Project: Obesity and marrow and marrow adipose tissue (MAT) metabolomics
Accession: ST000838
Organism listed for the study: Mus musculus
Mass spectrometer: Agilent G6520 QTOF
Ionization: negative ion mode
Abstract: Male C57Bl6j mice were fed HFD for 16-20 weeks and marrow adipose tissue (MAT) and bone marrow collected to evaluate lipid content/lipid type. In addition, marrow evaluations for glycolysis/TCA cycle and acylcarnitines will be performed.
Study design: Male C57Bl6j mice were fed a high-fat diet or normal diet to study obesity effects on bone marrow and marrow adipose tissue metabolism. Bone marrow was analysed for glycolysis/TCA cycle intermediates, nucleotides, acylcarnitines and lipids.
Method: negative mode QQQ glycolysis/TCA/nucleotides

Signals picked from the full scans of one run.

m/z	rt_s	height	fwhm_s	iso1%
390.257	1615	1.8e3	66	-
673.351	1616	1.7e3	108	-
488.287	1618	4.5e3	110	-
513.300	1618	2.8e3	133	-
416.273	1618	1.7e3	93	-
462.274	1619	3.5e3	94	-
663.348	1619	1.9e3	65	-
447.276	1619	1.9e3	66	-
394.979	1620	2.7e3	15	-
504.298	1620	2.4e3	74	-
488.966	1620	1.9e3	9	-
280.986	1621	2.9e3	74	-
505.286	1621	2.4e3	89	-
473.274	1621	2.3e3	72	-
433.300	1622	7.3e3	74	-
444.245	1622	3.4e3	120	-
463.273	1623	4.9e3	95	-
538.965	1623	2.2e3	16	-
446.244	1623	1.8e3	47	-
380.980	1624	8.0e3	16	11
470.261	1624	3.7e3	150	-
230.989	1624	3.2e3	148	-
529.296	1624	2.7e3	94	-
530.321	1624	2.5e3	105	-
671.340	1624	1.8e3	109	37
330.981	1625	4.9e3	44	-
531.306	1625	1.8e3	54	-
435.288	1625	1.8e3	26	-
532.318	1625	1.6e3	84	-
487.288	1626	1.3e4	107	-
461.274	1626	1.1e4	94	-
489.283	1626	7.0e3	113	33
444.978	1626	4.4e3	17	-
449.295	1626	2.3e3	89	-
434.301	1626	2.2e3	71	-
635.362	1626	2.2e3	163	-
472.254	1626	2.0e3	185	-
503.281	1627	5.0e3	135	-
588.962	1627	2.2e3	10	-
430.979	1628	4.5e3	15	-
